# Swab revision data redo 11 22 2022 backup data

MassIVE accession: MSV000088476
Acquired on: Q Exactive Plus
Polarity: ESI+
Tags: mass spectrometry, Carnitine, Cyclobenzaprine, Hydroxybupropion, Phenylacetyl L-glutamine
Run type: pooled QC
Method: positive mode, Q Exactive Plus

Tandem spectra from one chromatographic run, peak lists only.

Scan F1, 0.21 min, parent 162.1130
Top, over 60% at m/z 105.0338,133.9706.
High, 25 to 60% at m/z 72.9377,73.9382,132.9696.
Mid, 5 to 25% at m/z 56.9430,57.9434,61.0404,117.9756,151.9810.

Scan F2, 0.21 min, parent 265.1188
Top, over 60% at m/z 132.9696.
High, 25 to 60% at m/z 89.9641,208.8829.
Mid, 5 to 25% at m/z 72.9377,114.9592,131.9855,149.9962,150.9800,197.8911,226.8934.

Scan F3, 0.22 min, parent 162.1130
Top, over 60% at m/z 105.0338.
High, 25 to 60% at m/z 116.0496,132.9695,133.9706,144.0444.
Mid, 5 to 25% at m/z 72.9377,116.9730,117.9754,139.0294,151.9810.

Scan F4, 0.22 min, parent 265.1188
Top, over 60% at m/z 132.9695.
High, 25 to 60% at m/z 89.9641.
Mid, 5 to 25% at m/z 72.9378,114.9589,131.9855,149.9960,150.9800,174.9910,193.0024,208.8829.

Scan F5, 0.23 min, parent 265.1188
Top, over 60% at m/z 84.9601,132.9695,144.9920,163.0026.
High, 25 to 60% at m/z 89.9642,98.9869,205.0241.
Mid, 5 to 25% at m/z 98.9759,116.9976,174.9916.

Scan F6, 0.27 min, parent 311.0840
Top, over 60% at m/z 84.9601,112.8958.
High, 25 to 60% at m/z 208.9189,226.9298,251.0402.
Mid, 5 to 25% at m/z 96.9219,145.0162,157.0158,250.9398,268.9512.

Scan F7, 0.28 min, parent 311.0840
Top, over 60% at m/z 112.8960.
High, 25 to 60% at m/z 84.9601,251.0395.
Mid, 5 to 25% at m/z 96.9223,98.9869,131.0006,208.9192,226.9290,250.9414,268.9527.

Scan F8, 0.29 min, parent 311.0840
Top, over 60% at m/z 112.8958.
High, 25 to 60% at m/z 84.9602.
Mid, 5 to 25% at m/z 80.9484,96.9222,149.0114,208.9192,226.9295,250.9399,251.0435,268.9524.

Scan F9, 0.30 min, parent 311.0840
Top, over 60% at m/z 112.8959.
High, 25 to 60% at m/z 84.9601.
Mid, 5 to 25% at m/z 80.9484,96.9223,98.9868,208.9182,226.9300,251.0431,268.9510,311.0810.

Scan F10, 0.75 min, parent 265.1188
Top, over 60% at m/z 132.9696.
High, 25 to 60% at m/z 144.9916.
Mid, 5 to 25% at m/z 84.9602,89.9641,98.9868,150.9796,163.0025,174.9912,193.0024,205.0251.

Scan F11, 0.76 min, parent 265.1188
Top, over 60% at m/z 132.9696.
Mid, 5 to 25% at m/z 84.9601,89.9640,139.0291,144.9921,150.9797,163.0026,174.9914,193.0022,205.0246.

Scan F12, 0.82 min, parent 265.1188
Top, over 60% at m/z 132.9696.
High, 25 to 60% at m/z 84.9602,163.0023.
Mid, 5 to 25% at m/z 72.9379,89.9640,98.9870,144.9920,149.9958,174.9918,193.0029.

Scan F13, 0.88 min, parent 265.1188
Top, over 60% at m/z 132.9695.
High, 25 to 60% at m/z 144.9921,163.0030.
Mid, 5 to 25% at m/z 84.9603,89.9640,131.9854,150.9801,174.9916,193.0020,205.0243.

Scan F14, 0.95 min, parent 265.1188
Top, over 60% at m/z 132.9696.
High, 25 to 60% at m/z 84.9604,89.9642.
Mid, 5 to 25% at m/z 72.9379,98.9869,144.9921,150.9802,163.0023,174.9910,193.0029.

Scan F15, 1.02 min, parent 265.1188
Top, over 60% at m/z 132.9695.
Mid, 5 to 25% at m/z 84.9602,89.9641,98.9865,144.9921,150.9799,163.0027,174.9915,193.0030,205.0240.

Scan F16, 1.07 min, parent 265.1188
Top, over 60% at m/z 132.9696.
Mid, 5 to 25% at m/z 84.9602,89.9642,98.9864,131.9855,144.9921,150.9802,163.0026,174.9915,193.0022.

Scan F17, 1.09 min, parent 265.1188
Top, over 60% at m/z 132.9696.
High, 25 to 60% at m/z 84.9601.
Mid, 5 to 25% at m/z 89.9642,131.9854,144.9921,149.9960,150.9802,163.0026,174.9907,193.0019.

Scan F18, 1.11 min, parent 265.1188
Top, over 60% at m/z 132.9696.
High, 25 to 60% at m/z 89.9641.
Mid, 5 to 25% at m/z 84.9601,98.9867,144.9919,150.9798,163.0026,174.9910,193.0023,205.0242.

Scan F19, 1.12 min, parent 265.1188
Top, over 60% at m/z 132.9696.
Mid, 5 to 25% at m/z 84.9601,89.9641,131.9855,144.9920,149.9960,150.9797,163.0024,174.9909,193.0018.

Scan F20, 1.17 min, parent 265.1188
Top, over 60% at m/z 132.9696.
Mid, 5 to 25% at m/z 84.9600,89.9641,98.9871,131.9854,144.9919,150.9800,163.0029,174.9912,193.0023.

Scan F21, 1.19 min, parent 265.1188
Top, over 60% at m/z 132.9695.
High, 25 to 60% at m/z 89.9640.
Mid, 5 to 25% at m/z 72.9377,84.9603,144.9922,150.9796,163.0027,174.9917,193.0019,205.0246.

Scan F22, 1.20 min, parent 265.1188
Top, over 60% at m/z 132.9696.
Mid, 5 to 25% at m/z 84.9602,89.9640,98.9869,131.9856,144.9921,150.9800,163.0020,174.9911,193.0025.

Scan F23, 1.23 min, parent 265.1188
Top, over 60% at m/z 132.9696.
Mid, 5 to 25% at m/z 84.9600,89.9641,98.9869,144.9919,150.9798,163.0023,174.9911,193.0016,204.9536.

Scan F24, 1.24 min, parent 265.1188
Top, over 60% at m/z 132.9695.
Mid, 5 to 25% at m/z 84.9602,89.9641,98.9868,144.9921,150.9800,163.0028,174.9910,193.0023,205.0237.

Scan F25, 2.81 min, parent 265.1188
Top, over 60% at m/z 130.0500.
High, 25 to 60% at m/z 84.0449,91.0547.
Mid, 5 to 25% at m/z 105.0701,111.0444,119.0857,136.0759,147.0802,175.0755,193.0861.

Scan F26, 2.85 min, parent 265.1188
Top, over 60% at m/z 130.0500.
High, 25 to 60% at m/z 84.0449,91.0547.
Mid, 5 to 25% at m/z 105.0703,111.0444,131.0856,145.1010,147.0800,175.0756,193.0861.

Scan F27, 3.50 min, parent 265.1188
Top, over 60% at m/z 130.0500,145.0648,173.0598,205.0860,217.0858.
High, 25 to 60% at m/z 84.0450,117.0702,190.0624.
Mid, 5 to 25% at m/z 91.0547,115.0545.

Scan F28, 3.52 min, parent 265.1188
Top, over 60% at m/z 130.0501.
High, 25 to 60% at m/z 84.0449,91.0546,145.0649,173.0598,205.0859,217.0858.
Mid, 5 to 25% at m/z 117.0701,136.0756,190.0627.

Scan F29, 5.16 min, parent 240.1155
Top, over 60% at m/z 57.0707,71.0862,95.0861.
High, 25 to 60% at m/z 81.0703,83.0862,85.1014,98.0606,109.1015,216.9920.

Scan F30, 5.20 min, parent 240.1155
Top, over 60% at m/z 57.0707.
High, 25 to 60% at m/z 58.0659,67.0549,71.0860,95.0857,145.1045.

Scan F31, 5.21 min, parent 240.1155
Top, over 60% at m/z 57.0706.
High, 25 to 60% at m/z 69.0705,71.0861,79.8797,81.0705,83.0866,85.1019,95.0861,105.0330,183.1728.

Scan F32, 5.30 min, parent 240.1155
Top, over 60% at m/z 57.0706,81.0705,95.0858.
High, 25 to 60% at m/z 58.0656,69.0705,71.0861,85.1015,96.8898,98.0606,109.1018.

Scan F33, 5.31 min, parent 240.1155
Top, over 60% at m/z 57.0706,95.0859.
High, 25 to 60% at m/z 53.9930,81.0704,83.0860,143.0457,164.0445.

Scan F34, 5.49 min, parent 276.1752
Top, over 60% at m/z 70.4547,70.4586,96.6150.
High, 25 to 60% at m/z 61.3416,63.4844,70.7399,77.7210,85.3009,85.9345,216.4089.

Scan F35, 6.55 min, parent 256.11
Top, over 60% at m/z 60.0816.
High, 25 to 60% at m/z 57.0705.
Mid, 5 to 25% at m/z 68.9911.

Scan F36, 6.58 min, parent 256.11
Top, over 60% at m/z 60.0815.
High, 25 to 60% at m/z 58.9832,200.0782.
Mid, 5 to 25% at m/z 83.8645,220.0629.

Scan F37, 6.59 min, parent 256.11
Top, over 60% at m/z 60.0815.
High, 25 to 60% at m/z 57.0705.
Mid, 5 to 25% at m/z 182.0660.

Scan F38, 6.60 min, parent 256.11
Top, over 60% at m/z 60.0815,200.0787.
High, 25 to 60% at m/z 57.0707,67.0172,98.8949,173.2220.

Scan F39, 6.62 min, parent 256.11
Top, over 60% at m/z 60.0815,200.0789.
High, 25 to 60% at m/z 79.8694,81.0707,85.9356,167.2150,256.1109.

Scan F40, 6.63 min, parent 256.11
Top, over 60% at m/z 57.0706,60.0815.
High, 25 to 60% at m/z 55.0551,60.0783,81.0701,142.9111.

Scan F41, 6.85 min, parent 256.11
Top, over 60% at m/z 256.1071.
High, 25 to 60% at m/z 72.8826.

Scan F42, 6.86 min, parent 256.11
Top, over 60% at m/z 57.0708,69.0706,95.0857,137.0231,138.0267,150.0261,200.0784,211.1434,216.0182,238.8378.

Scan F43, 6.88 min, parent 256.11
Top, over 60% at m/z 57.0705,200.0797.
High, 25 to 60% at m/z 71.0866,75.9698,92.9258,119.9820,182.0686,231.0022.

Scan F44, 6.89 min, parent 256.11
Top, over 60% at m/z 57.0707,200.0787,238.7788.
High, 25 to 60% at m/z 71.0861,85.9417,121.9389,190.0872.

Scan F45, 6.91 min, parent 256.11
Top, over 60% at m/z 52.0327,57.0706,200.0795,218.9705.
High, 25 to 60% at m/z 88.9677.

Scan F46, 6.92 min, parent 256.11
Top, over 60% at m/z 57.0705.
High, 25 to 60% at m/z 119.9063,123.9720,150.1734,224.1997.

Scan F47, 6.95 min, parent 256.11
Top, over 60% at m/z 57.0707,200.0788.
High, 25 to 60% at m/z 66.8827,214.1827.

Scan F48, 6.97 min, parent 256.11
Top, over 60% at m/z 57.0706,200.0784.
High, 25 to 60% at m/z 160.0843.

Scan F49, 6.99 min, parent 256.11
Top, over 60% at m/z 57.0706,200.0785,256.1099.
High, 25 to 60% at m/z 66.8823,66.9286,71.0863,81.0706,137.0234,159.8030,238.9075.

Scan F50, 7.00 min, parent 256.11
Top, over 60% at m/z 57.0706,81.0705,182.0678,200.0791.
High, 25 to 60% at m/z 71.0859,76.0120,78.0881,137.8726,178.1347.

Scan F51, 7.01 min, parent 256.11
Top, over 60% at m/z 120.0529,137.0235,138.0272,200.0789,238.7272.

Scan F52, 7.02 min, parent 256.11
Top, over 60% at m/z 57.0706,134.1407,160.8128,200.0789,224.2431.
High, 25 to 60% at m/z 213.8592.

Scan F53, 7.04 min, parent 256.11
Top, over 60% at m/z 256.1092.
High, 25 to 60% at m/z 51.8980,54.0058,200.0789.

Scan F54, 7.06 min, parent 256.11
Top, over 60% at m/z 200.0786.
High, 25 to 60% at m/z 190.0854,256.1093.

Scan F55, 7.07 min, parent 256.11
Top, over 60% at m/z 182.0688,200.0779.
High, 25 to 60% at m/z 101.8728,110.8824.

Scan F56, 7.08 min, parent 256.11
Top, over 60% at m/z 200.0785.
High, 25 to 60% at m/z 66.8898,85.0785,137.0236,138.0265,155.0406.

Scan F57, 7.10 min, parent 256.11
Top, over 60% at m/z 200.0777.
High, 25 to 60% at m/z 138.8335,159.8061,168.2030.

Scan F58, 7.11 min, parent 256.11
Top, over 60% at m/z 200.0783.
High, 25 to 60% at m/z 78.8728,85.9296.

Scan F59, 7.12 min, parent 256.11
Top, over 60% at m/z 84.0813,85.9471,106.9350,200.0798.

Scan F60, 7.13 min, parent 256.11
Top, over 60% at m/z 98.0603,137.0235,200.0780.
High, 25 to 60% at m/z 78.0286,120.1393.

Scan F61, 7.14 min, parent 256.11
Top, over 60% at m/z 57.0707,200.0782,256.1108.
High, 25 to 60% at m/z 137.0236,159.8844,186.0270,247.9915.

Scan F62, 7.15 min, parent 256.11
Top, over 60% at m/z 200.0787.
High, 25 to 60% at m/z 51.9150,57.0706,80.0965,98.8519,137.0213,140.8898,160.1114,228.0744.

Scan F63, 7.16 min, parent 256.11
Top, over 60% at m/z 200.0788.
High, 25 to 60% at m/z 57.0706,66.8846,85.9311,131.1124,150.0093,182.0676,196.1082.

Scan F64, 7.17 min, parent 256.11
Top, over 60% at m/z 83.1199,200.0782,228.0725.

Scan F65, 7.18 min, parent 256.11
Top, over 60% at m/z 200.0780.
High, 25 to 60% at m/z 138.0271.

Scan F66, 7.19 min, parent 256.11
Top, over 60% at m/z 200.0789.
High, 25 to 60% at m/z 74.0609,228.9248.

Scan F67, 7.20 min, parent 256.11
Top, over 60% at m/z 200.0785.
High, 25 to 60% at m/z 66.9553,71.9964,211.1447,232.2603.

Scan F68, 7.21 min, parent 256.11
Top, over 60% at m/z 95.0858,200.0787,228.0739,239.2384.
High, 25 to 60% at m/z 85.8910,85.9186.

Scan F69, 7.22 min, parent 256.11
Top, over 60% at m/z 200.0786.
High, 25 to 60% at m/z 134.8412,233.8252.

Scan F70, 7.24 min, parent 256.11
Top, over 60% at m/z 200.0785,239.1481,256.1085.
High, 25 to 60% at m/z 57.0703,81.0704,238.8595.

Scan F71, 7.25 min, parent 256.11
Top, over 60% at m/z 58.0692,61.9369,77.9711,137.0237,182.0672,200.0789,213.8766.

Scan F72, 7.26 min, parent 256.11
Top, over 60% at m/z 200.0778,228.0711.
High, 25 to 60% at m/z 58.9206,201.2034.

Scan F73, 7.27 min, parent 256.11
Top, over 60% at m/z 200.0784.
High, 25 to 60% at m/z 113.0350,182.0688.

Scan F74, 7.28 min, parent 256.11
Top, over 60% at m/z 55.0556,65.8945,81.0701,182.0669,192.9104,200.0780.

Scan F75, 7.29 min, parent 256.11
Top, over 60% at m/z 200.0786.
High, 25 to 60% at m/z 57.0708,104.8716,183.0972,228.0732,229.2582.

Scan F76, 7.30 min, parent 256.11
Top, over 60% at m/z 65.9869,85.9472,127.0304,137.0236,138.0273,155.8383,200.0781.
High, 25 to 60% at m/z 75.9875.

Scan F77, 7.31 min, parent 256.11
Top, over 60% at m/z 200.0783,256.1080.
High, 25 to 60% at m/z 85.0497,137.0236,211.1447,248.8901.

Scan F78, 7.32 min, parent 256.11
Top, over 60% at m/z 81.0339,137.0230,196.1083,228.0742.

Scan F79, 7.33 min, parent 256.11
Top, over 60% at m/z 182.0680,200.0782.
High, 25 to 60% at m/z 55.9901,137.0232,156.0549,176.0079,192.1379,228.0749,256.1089.

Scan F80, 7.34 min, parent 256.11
Top, over 60% at m/z 200.0788.
High, 25 to 60% at m/z 54.9047,57.0707,134.1604,138.0260,159.8345,159.9048,160.0769,203.0267,239.0155.

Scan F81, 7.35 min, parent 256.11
Top, over 60% at m/z 200.0788.
High, 25 to 60% at m/z 60.0219,131.1508,138.0264,140.0352,160.9103,228.0735,245.2892.

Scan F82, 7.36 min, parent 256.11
Top, over 60% at m/z 182.0680,196.1651,200.0790.
High, 25 to 60% at m/z 60.0815,89.0599,91.0546,137.0238,238.0596.

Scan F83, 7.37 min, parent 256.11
Top, over 60% at m/z 137.0234,200.0787,256.1114.
High, 25 to 60% at m/z 85.9507,165.1743,182.0681.

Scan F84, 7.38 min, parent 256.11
Top, over 60% at m/z 200.0793,256.1095.
High, 25 to 60% at m/z 53.8979,66.9167,69.9165,192.9821.

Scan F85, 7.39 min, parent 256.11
Top, over 60% at m/z 51.9504,91.0546,116.1304,200.0783,256.1109.
High, 25 to 60% at m/z 110.0599.

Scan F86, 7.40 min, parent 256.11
Top, over 60% at m/z 66.8885,84.0810,115.0774,138.0266,200.0787.

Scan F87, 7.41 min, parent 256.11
Top, over 60% at m/z 200.0794.
High, 25 to 60% at m/z 58.0356,70.0660,90.1242,94.0824,95.0850,104.9624,137.0236.

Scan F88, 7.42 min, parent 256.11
Top, over 60% at m/z 200.0788.
High, 25 to 60% at m/z 98.0602,137.0231.

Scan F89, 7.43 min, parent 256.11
Top, over 60% at m/z 200.0784.
High, 25 to 60% at m/z 67.9625,235.0979,238.1484,256.1094.

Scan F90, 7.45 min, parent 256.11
Top, over 60% at m/z 200.0786.
High, 25 to 60% at m/z 87.9687,95.0859,119.1091,137.0242,138.8368,185.7790,194.7843,238.0094,256.1090.

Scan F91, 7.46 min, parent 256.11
Top, over 60% at m/z 200.0782.
High, 25 to 60% at m/z 65.9954,73.9529,138.0266.

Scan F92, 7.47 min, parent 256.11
Top, over 60% at m/z 200.0789.
High, 25 to 60% at m/z 55.9822,88.0761,228.0744.

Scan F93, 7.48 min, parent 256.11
Top, over 60% at m/z 200.0782.
High, 25 to 60% at m/z 50.9446,55.9151,63.9063,66.9128,69.0454,182.0878,228.0737.

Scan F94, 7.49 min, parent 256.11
Top, over 60% at m/z 200.0782.
High, 25 to 60% at m/z 51.9491,78.0460,119.8911,228.0741,239.2818.

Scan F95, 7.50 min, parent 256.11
Top, over 60% at m/z 200.0801.
High, 25 to 60% at m/z 243.9737.

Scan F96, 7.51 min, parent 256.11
Top, over 60% at m/z 200.0788,256.1075.
High, 25 to 60% at m/z 55.0424,70.0659,107.0860,211.8657.

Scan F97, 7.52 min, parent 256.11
Top, over 60% at m/z 91.0544,200.0786,256.1071.
High, 25 to 60% at m/z 67.0298,89.0905,138.0266,160.1074,182.0686,184.1763,228.0741.

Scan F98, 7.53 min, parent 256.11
Top, over 60% at m/z 200.0784.
High, 25 to 60% at m/z 137.0237,182.0690,228.0772,256.1078.

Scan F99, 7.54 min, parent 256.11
Top, over 60% at m/z 200.0791.
High, 25 to 60% at m/z 71.0435,109.9326.

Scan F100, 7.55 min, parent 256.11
Top, over 60% at m/z 200.0784.
High, 25 to 60% at m/z 91.0547,118.8542,137.0229,138.0275,228.0733,238.1534,239.1732.
